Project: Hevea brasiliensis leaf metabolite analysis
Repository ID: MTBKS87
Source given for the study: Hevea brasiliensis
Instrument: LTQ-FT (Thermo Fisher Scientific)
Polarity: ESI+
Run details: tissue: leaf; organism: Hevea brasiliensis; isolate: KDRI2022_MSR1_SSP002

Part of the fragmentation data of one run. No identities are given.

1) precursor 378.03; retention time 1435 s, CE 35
(310.00) 999.

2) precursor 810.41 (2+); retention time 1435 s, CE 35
(308.26) 25, (665.88) 80, (666.60) 62, (679.83) 295, (680.47) 240, (722.41) 81, (723.02) 63, (727.67) 33, (736.57) 999, (737.54) 49, (787.91) 98, (788.53) 82, (792.75) 26, (793.56) 70, (801.66) 27, (994.44) 44, (1065.46) 67, (1066.51) 32, (1164.53) 175, (1165.55) 82, (1221.54) 75, (1222.62) 41.

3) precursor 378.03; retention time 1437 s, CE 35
(309.97) 999.

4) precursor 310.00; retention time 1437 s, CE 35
(174.95) 27, (176.99) 53, (180.14) 29, (201.99) 84, (204.04) 193, (208.11) 49, (209.11) 55, (210.13) 27, (211.19) 30, (225.01) 26, (240.02) 26, (244.08) 288, (245.18) 82, (246.09) 566, (247.15) 97, (267.93) 525, (282.02) 999.

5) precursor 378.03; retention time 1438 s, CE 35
(309.97) 999.

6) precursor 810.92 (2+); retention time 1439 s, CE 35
(308.22) 42, (456.31) 31, (666.12) 227, (680.04) 795, (681.03) 58, (722.38) 151, (722.99) 110, (727.67) 84, (728.40) 34, (736.36) 999, (737.01) 692, (788.10) 314, (792.90) 55, (793.58) 121, (801.70) 56, (994.47) 67, (1065.45) 125, (1066.49) 55, (1164.55) 251, (1165.55) 123, (1221.55) 125, (1222.62) 63.

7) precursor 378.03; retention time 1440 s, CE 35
(309.96) 999.

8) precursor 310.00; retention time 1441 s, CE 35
(174.95) 36, (176.96) 51, (201.98) 101, (203.98) 190, (208.08) 52, (209.08) 54, (210.07) 24, (211.06) 30, (225.01) 22, (240.01) 25, (244.05) 271, (245.18) 62, (246.05) 553, (247.11) 75, (268.03) 492, (282.02) 999.

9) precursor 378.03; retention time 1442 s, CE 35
(309.98) 999.

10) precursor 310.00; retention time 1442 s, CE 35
(174.95) 31, (176.99) 55, (180.03) 21, (201.99) 89, (204.09) 184, (208.11) 47, (209.07) 62, (210.09) 21, (211.15) 25, (240.01) 29, (244.06) 275, (245.22) 75, (246.07) 551, (247.13) 84, (267.92) 538, (282.07) 999.

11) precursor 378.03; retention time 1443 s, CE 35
(309.98) 999.

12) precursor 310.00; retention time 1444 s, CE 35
(174.93) 29, (177.00) 53, (180.13) 20, (201.98) 92, (204.05) 190, (208.06) 52, (209.08) 62, (210.12) 27, (211.12) 30, (224.96) 22, (240.02) 30, (244.05) 295, (245.17) 68, (246.06) 572, (247.13) 89, (267.91) 513, (282.02) 999.

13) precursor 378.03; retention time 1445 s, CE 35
(309.96) 999.

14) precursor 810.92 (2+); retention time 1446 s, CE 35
(308.23) 50, (439.20) 31, (666.04) 237, (671.46) 33, (679.81) 585, (680.44) 454, (722.59) 255, (727.62) 74, (736.33) 999, (736.96) 843, (788.09) 323, (789.02) 35, (792.86) 45, (793.72) 165, (801.62) 73, (994.41) 65, (1065.42) 133, (1066.49) 65, (1164.49) 321, (1165.56) 171, (1221.56) 135, (1222.57) 71.

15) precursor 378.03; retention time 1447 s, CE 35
(309.98) 999.

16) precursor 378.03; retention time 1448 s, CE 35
(309.99) 999.

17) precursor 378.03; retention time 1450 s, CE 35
(309.98) 999.

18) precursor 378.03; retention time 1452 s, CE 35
(309.96) 999.

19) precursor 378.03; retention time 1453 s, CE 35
(309.97) 999.

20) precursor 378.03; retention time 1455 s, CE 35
(309.98) 999.

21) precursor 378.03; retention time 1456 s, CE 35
(309.98) 999.

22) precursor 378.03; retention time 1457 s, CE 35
(309.96) 999.

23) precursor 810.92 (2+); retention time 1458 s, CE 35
(308.25) 24, (456.20) 22, (666.06) 124, (679.81) 278, (680.44) 258, (722.64) 140, (727.66) 45, (736.58) 999, (737.46) 82, (787.89) 106, (788.52) 81, (793.23) 68, (794.05) 31, (801.65) 29, (994.46) 39, (1065.50) 84, (1066.51) 34, (1164.48) 175, (1165.51) 80, (1221.55) 70, (1222.53) 36.

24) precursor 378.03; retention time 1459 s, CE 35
(309.96) 999.

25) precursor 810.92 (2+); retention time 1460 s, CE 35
(538.24) 23, (666.14) 145, (671.43) 23, (680.04) 512, (680.94) 40, (722.38) 74, (723.03) 71, (727.70) 44, (736.58) 999, (737.45) 70, (788.12) 196, (788.99) 24, (793.20) 82, (793.93) 27, (801.65) 43, (994.43) 38, (1065.48) 74, (1066.46) 34, (1164.51) 175, (1165.54) 88, (1221.56) 74, (1222.57) 37.

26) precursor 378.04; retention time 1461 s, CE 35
(309.98) 999.

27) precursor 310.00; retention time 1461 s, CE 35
(174.99) 33, (177.00) 57, (180.14) 26, (202.09) 106, (203.97) 189, (208.07) 49, (209.11) 62, (210.12) 26, (211.06) 30, (240.04) 25, (244.05) 284, (245.96) 653, (247.11) 100, (267.93) 539, (282.00) 999.

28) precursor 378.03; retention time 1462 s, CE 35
(309.97) 999.

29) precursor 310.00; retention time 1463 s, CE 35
(175.07) 26, (177.01) 57, (201.99) 101, (203.96) 181, (208.13) 51, (209.15) 64, (210.10) 31, (211.08) 29, (225.02) 20, (239.99) 33, (244.04) 300, (245.25) 83, (246.07) 577, (247.10) 84, (267.92) 541, (281.98) 999.

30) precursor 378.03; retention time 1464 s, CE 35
(309.99) 999.

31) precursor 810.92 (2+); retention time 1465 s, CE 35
(308.22) 30, (665.83) 72, (666.48) 71, (680.08) 560, (680.95) 39, (722.72) 163, (727.94) 56, (736.57) 999, (737.44) 69, (788.12) 167, (793.24) 67, (801.66) 34, (994.45) 46, (995.43) 21, (1065.46) 77, (1066.47) 42, (1164.49) 184, (1165.51) 82, (1221.49) 63, (1222.52) 42.

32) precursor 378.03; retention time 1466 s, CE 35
(309.97) 999.

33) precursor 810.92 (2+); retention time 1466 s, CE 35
(666.08) 145, (679.82) 339, (680.53) 226, (722.63) 156, (727.62) 41, (728.44) 21, (736.57) 999, (737.46) 81, (788.14) 177, (792.72) 27, (793.60) 77, (801.78) 30, (994.47) 39, (1065.44) 65, (1066.48) 36, (1164.54) 165, (1165.51) 89, (1166.60) 22, (1221.54) 65, (1222.59) 53.

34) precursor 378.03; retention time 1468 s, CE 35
(309.97) 999.

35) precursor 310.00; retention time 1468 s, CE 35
(175.04) 28, (176.98) 65, (180.12) 23, (201.98) 103, (203.96) 185, (208.11) 50, (209.12) 64, (210.11) 26, (211.10) 31, (224.97) 21, (240.08) 27, (244.07) 303, (245.08) 58, (246.05) 570, (247.08) 74, (267.93) 533, (282.00) 999.

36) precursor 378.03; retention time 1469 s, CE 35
(309.98) 999.

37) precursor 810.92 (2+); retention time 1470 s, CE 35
(308.18) 49, (666.03) 204, (680.03) 777, (680.92) 67, (722.40) 150, (723.12) 131, (727.68) 62, (736.37) 999, (737.00) 641, (788.07) 275, (792.77) 42, (793.54) 112, (801.61) 35, (994.45) 67, (995.46) 33, (1065.50) 118, (1066.50) 64, (1164.54) 258, (1165.54) 137, (1166.57) 35, (1221.57) 107, (1222.62) 62.

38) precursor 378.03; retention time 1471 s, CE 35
(309.97) 999.

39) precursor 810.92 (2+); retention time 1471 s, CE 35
(308.23) 23, (666.09) 120, (679.85) 378, (680.50) 253, (722.58) 145, (727.74) 42, (736.55) 999, (737.41) 108, (787.88) 112, (788.57) 105, (792.83) 32, (793.48) 70, (794.13) 29, (801.72) 39, (994.43) 49, (995.54) 27, (1065.51) 92, (1066.49) 41, (1164.51) 192, (1165.59) 115, (1221.55) 73, (1222.53) 53.

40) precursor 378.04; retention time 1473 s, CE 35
(309.94) 999.

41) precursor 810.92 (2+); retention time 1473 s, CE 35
(308.19) 21, (665.87) 94, (666.59) 66, (679.86) 335, (680.54) 230, (722.65) 151, (727.77) 54, (736.58) 999, (737.45) 89, (787.88) 112, (788.61) 95, (793.21) 70, (794.03) 30, (801.72) 35, (994.43) 42, (995.50) 21, (1065.50) 76, (1066.52) 37, (1164.53) 169, (1165.56) 96, (1221.53) 86, (1222.59) 36.

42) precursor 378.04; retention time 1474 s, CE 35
(309.95) 999.

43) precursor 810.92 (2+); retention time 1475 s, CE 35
(308.25) 25, (665.90) 99, (666.60) 65, (680.06) 537, (680.96) 34, (722.63) 133, (727.93) 54, (736.59) 999, (737.49) 77, (788.16) 198, (792.90) 30, (793.67) 73, (801.68) 42, (994.44) 38, (1065.51) 78, (1066.54) 44, (1164.51) 174, (1165.55) 84, (1166.58) 20, (1221.60) 70, (1222.58) 48.

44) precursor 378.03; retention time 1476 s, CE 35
(309.97) 999.

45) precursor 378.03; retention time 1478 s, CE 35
(309.97) 999.

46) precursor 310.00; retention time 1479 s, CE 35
(175.03) 33, (176.98) 57, (201.99) 99, (203.98) 190, (208.07) 54, (209.11) 55, (210.16) 28, (211.07) 33, (224.97) 24, (244.04) 274, (245.19) 68, (246.06) 539, (247.14) 84, (267.92) 520, (282.00) 999.

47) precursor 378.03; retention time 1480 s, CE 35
(309.95) 999.

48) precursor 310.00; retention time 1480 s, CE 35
(175.05) 29, (177.09) 54, (202.04) 103, (204.09) 191, (208.09) 47, (209.09) 66, (210.10) 32, (211.05) 35, (224.98) 20, (239.95) 28, (244.04) 287, (245.22) 64, (246.06) 552, (247.12) 83, (267.97) 535, (281.99) 999.

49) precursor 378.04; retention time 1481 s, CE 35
(309.98) 999.

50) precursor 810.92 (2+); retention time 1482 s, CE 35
(308.26) 22, (666.09) 145, (666.91) 20, (680.06) 579, (681.00) 39, (722.63) 151, (727.71) 39, (736.57) 999, (737.45) 78, (780.40) 20, (787.84) 124, (788.56) 99, (793.17) 60, (794.03) 23, (801.73) 34, (994.39) 37, (1065.47) 87, (1066.53) 34, (1164.50) 169, (1165.54) 89, (1221.54) 64, (1222.58) 40.

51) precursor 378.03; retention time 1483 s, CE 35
(309.94) 999.

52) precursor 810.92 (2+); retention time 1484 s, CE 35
(308.23) 50, (538.38) 39, (666.12) 261, (671.17) 35, (679.82) 535, (680.44) 471, (722.65) 255, (727.63) 79, (736.31) 999, (736.97) 905, (788.11) 338, (792.80) 52, (793.57) 123, (801.71) 60, (994.45) 73, (995.45) 32, (1065.45) 141, (1066.48) 73, (1164.47) 288, (1165.52) 152, (1221.54) 134, (1222.59) 94.

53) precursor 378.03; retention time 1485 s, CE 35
(309.97) 999.

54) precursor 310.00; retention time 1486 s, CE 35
(175.01) 32, (176.99) 61, (180.04) 25, (201.96) 102, (204.04) 205, (208.09) 50, (209.10) 65, (210.15) 34, (211.11) 29, (225.14) 22, (240.01) 34, (244.07) 311, (245.18) 87, (246.06) 583, (247.14) 82, (267.92) 557, (281.33) 83, (282.05) 999.

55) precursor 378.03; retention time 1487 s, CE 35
(309.95) 999.

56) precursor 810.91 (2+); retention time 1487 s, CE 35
(308.18) 36, (456.18) 26, (666.10) 237, (679.86) 486, (680.53) 342, (722.60) 234, (727.64) 78, (736.37) 999, (737.00) 735, (788.16) 273, (792.80) 48, (793.59) 99, (802.01) 51, (994.43) 75, (995.44) 26, (1065.48) 113, (1066.48) 55, (1164.53) 290, (1165.53) 150, (1166.58) 31, (1221.57) 96, (1222.57) 82.

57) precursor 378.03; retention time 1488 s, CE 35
(309.96) 999.

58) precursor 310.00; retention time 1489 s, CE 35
(174.98) 33, (177.04) 63, (180.04) 22, (202.08) 92, (203.96) 200, (208.10) 45, (209.09) 63, (210.12) 21, (211.08) 35, (240.05) 24, (244.06) 278, (245.22) 68, (246.06) 576, (247.06) 70, (267.93) 490, (282.02) 999.

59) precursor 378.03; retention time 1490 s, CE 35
(309.97) 999.

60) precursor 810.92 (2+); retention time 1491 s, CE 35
(308.24) 29, (666.01) 164, (679.78) 329, (680.49) 260, (722.37) 90, (723.10) 77, (727.68) 54, (736.55) 999, (737.41) 96, (788.10) 197, (788.92) 29, (792.78) 31, (793.60) 83, (801.41) 26, (994.37) 37, (1065.50) 70, (1066.55) 36, (1164.51) 183, (1165.51) 113, (1166.54) 30, (1221.58) 75, (1222.56) 44.

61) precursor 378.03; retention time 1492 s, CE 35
(309.96) 999.

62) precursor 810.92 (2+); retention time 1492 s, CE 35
(308.21) 26, (665.88) 91, (666.53) 65, (671.27) 24, (680.03) 551, (680.87) 44, (722.61) 162, (727.66) 46, (736.57) 999, (737.46) 77, (788.11) 185, (793.31) 89, (794.16) 26, (801.68) 33, (994.48) 43, (1065.45) 79, (1066.48) 47, (1164.53) 185, (1165.52) 81, (1166.66) 23, (1221.61) 70, (1222.54) 46.

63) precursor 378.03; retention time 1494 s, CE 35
(310.01) 999.
